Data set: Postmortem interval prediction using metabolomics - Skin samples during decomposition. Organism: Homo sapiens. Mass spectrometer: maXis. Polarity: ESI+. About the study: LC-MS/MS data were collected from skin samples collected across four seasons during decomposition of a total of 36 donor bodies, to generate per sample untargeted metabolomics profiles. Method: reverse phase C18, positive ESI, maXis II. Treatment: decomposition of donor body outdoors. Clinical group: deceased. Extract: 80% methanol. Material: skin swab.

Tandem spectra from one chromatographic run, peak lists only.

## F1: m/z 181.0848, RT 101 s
m/z  Height (%)
157.963  100
177.981  63
159.939  28

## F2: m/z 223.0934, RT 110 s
m/z  Height (%)
153.060  100
207.067  88
181.080  33
133.048  30
220.836  17

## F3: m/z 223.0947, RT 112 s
m/z  Height (%)
223.093  100
196.038  6
164.062  5
221.060  5

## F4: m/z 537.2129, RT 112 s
m/z  Height (%)
337.102  100
338.112  25
225.108  13
223.091  12
365.151  9
337.035  7
221.092  7
221.074  6
283.103  5
535.121  5
325.201  5
499.116  5
296.855  5
535.186  5
216.999  5
321.246  5
365.108  5
161.957  4
279.176  4
336.961  4
338.040  4
337.237  4

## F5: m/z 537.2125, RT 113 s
m/z  Height (%)
337.103  100
338.106  20
337.053  16
365.138  12
225.102  12
535.173  9
223.086  6
338.041  6
226.112  5
443.138  5
365.104  5
189.002  4
222.946  4
240.086  3
259.061  3
261.107  3
339.079  3
373.734  3
238.992  3
337.018  2
456.182  2
337.987  1

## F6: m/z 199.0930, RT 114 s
m/z  Height (%)
99.034  100
181.052  89
170.083  87
121.107  79
167.027  79
181.084  79
195.041  78
154.007  56
127.076  53
182.095  53

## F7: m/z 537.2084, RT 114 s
m/z  Height (%)
337.104  100
225.112  19
338.104  12
535.189  7
221.059  5
239.070  4
181.093  4
223.099  4
271.934  4
337.026  4
365.131  4
150.007  3
118.091  3
535.070  3
336.995  3
249.018  3
366.133  3
366.105  3
353.170  2
471.146  2
266.080  2
367.152  2

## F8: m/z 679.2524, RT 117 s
m/z  Height (%)
365.136  100
337.105  31
366.139  14
338.099  6
366.085  5
337.015  4
365.066  4
304.233  3
367.153  2
364.998  2
500.025  2
367.043  2
237.004  2
337.970  2
379.084  2
331.158  2
349.049  1
365.979  1
244.087  1
374.118  1
387.061  1
338.041  1

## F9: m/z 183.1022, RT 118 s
m/z  Height (%)
183.106  100
165.097  28
137.104  17
156.118  14
161.967  13
159.971  13
167.098  12
141.072  11
165.079  11
177.971  11
160.966  9

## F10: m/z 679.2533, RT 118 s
m/z  Height (%)
365.132  100
337.101  51
366.139  25
338.103  4
282.103  3
367.141  2
344.001  2
339.114  2
257.100  2
367.109  2
366.067  2
367.058  2
399.478  2
243.104  2
341.263  2
410.049  2
285.025  2
165.047  2
303.157  2
437.205  2
327.787  1
338.038  1

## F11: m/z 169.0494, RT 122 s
m/z  Height (%)
169.052  100
141.057  16
126.032  6
109.027  5
111.045  3
150.066  2
141.093  2
126.011  2
123.070  2
151.076  2
135.090  2
161.100  2
109.060  1
111.077  1
155.105  1
125.038  1

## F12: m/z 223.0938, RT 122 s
m/z  Height (%)
223.093  100
219.053  11
187.092  11
97.020  9
156.982  5

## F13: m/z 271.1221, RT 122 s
m/z  Height (%)
228.121  100
218.139  92
211.088  74
212.072  72
212.007  70
229.211  69
156.025  65
210.069  63
95.051  62
243.061  52
229.089  49
191.174  47
205.042  47
239.191  37
227.094  22
181.056  21
170.129  19

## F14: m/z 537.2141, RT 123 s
m/z  Height (%)
337.104  100
338.113  13
303.080  11
303.060  8
223.089  8
535.169  8
297.143  7
285.075  7
435.107  6
206.987  6
402.176  6
337.183  5
302.029  5
365.097  5
435.170  5
436.130  5
291.074  5
329.079  5
364.294  4
225.111  4
240.915  4
304.064  4

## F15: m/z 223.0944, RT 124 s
m/z  Height (%)
223.093  100
223.420  3
223.049  3

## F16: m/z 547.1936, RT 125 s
m/z  Height (%)
337.103  100
233.082  25
338.108  23
233.048  7
339.113  6
339.065  6
115.041  6
359.073  5
205.037  5
413.230  5
234.084  5
321.126  5
134.942  4
231.067  4
343.103  4
392.113  4
481.253  4
235.052  4
204.117  4
224.070  4
483.150  4
259.087  3

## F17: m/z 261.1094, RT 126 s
m/z  Height (%)
154.086  100
235.044  100
243.091  97
179.071  87
207.146  87
99.083  83
181.013  69
137.056  66
122.061  64
257.033  57
227.058  53
171.029  41
242.171  39

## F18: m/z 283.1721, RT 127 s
m/z  Height (%)
283.170  100
177.116  45
133.088  41
265.259  26
97.066  22
249.150  21
137.130  20
265.134  20
237.168  19
157.128  18
266.254  17
97.097  17
105.033  17
109.066  16
143.074  16
221.133  16
261.091  16
172.129  16
95.086  16
89.057  15
195.156  15
281.136  15

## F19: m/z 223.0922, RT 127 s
m/z  Height (%)
223.092  100
109.098  26
205.122  26
99.045  25
193.045  22
185.082  21
121.107  19
221.067  18

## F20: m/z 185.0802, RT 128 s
m/z  Height (%)
125.058  100
170.061  90
153.056  75
153.033  67
113.057  52
107.084  49
163.119  43
116.972  39
169.017  39
181.954  38
180.992  37
169.080  33
167.082  28
168.099  26
163.986  13

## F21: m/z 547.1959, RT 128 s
m/z  Height (%)
337.102  100
233.082  15
338.112  12
233.048  7
365.127  7
339.103  5
337.165  5
204.127  4
367.135  4
175.077  4
234.091  4
185.077  4
232.057  4
245.037  4
227.098  3
205.163  3
511.145  3
373.011  3
385.096  3
219.096  3
217.087  3
235.061  3

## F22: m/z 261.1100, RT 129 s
m/z  Height (%)
217.155  100
239.078  68
95.087  64
111.003  61
237.020  56
243.120  50
247.076  45
168.116  42
218.983  29

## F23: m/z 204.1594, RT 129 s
m/z  Height (%)
144.140  100
186.152  89
167.086  83
190.094  79
187.139  75
172.016  69
186.008  67
155.104  66
157.131  60
185.003  56
199.986  49
188.002  47
100.971  46
185.077  46
168.070  39

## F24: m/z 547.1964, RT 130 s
m/z  Height (%)
337.105  100
338.110  28
233.078  10
233.042  5
528.092  4
335.898  4
307.083  3
242.113  3
339.109  3
259.094  3
145.146  3
235.103  3
185.087  3
343.111  3
373.120  3
545.147  3
181.049  3
334.195  3
373.202  3
506.281  2
547.204  2
304.741  2

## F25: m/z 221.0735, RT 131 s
m/z  Height (%)
206.913  100
181.023  83
175.056  52

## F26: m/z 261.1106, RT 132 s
m/z  Height (%)
261.113  100
184.135  58
242.088  24
226.141  23
224.130  17
226.067  16
202.158  16
182.161  16
154.123  15
200.077  14
185.142  14
166.099  13
244.107  13
201.122  13
183.149  11
221.038  11
239.007  11
200.129  11
225.112  11
227.119  11
209.083  10
238.076  10

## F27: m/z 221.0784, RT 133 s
m/z  Height (%)
221.075  100
136.099  12
217.000  12
105.034  10
195.049  5
181.100  4
195.073  4

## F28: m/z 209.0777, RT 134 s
m/z  Height (%)
149.062  100
179.075  43
134.017  39
169.014  38
151.067  36
166.064  28
181.073  26
194.058  26
105.036  22
148.996  22
162.003  10

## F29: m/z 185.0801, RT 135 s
m/z  Height (%)
185.078  100
153.045  18
154.058  13
151.082  12
170.056  10
153.022  8
169.035  8
169.085  8
138.044  7
139.042  6
155.160  3
113.965  2

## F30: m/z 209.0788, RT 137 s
m/z  Height (%)
194.060  100
193.118  91
141.102  87
137.945  79
190.121  74
147.038  72
149.057  72
148.046  57
149.095  54
191.059  48
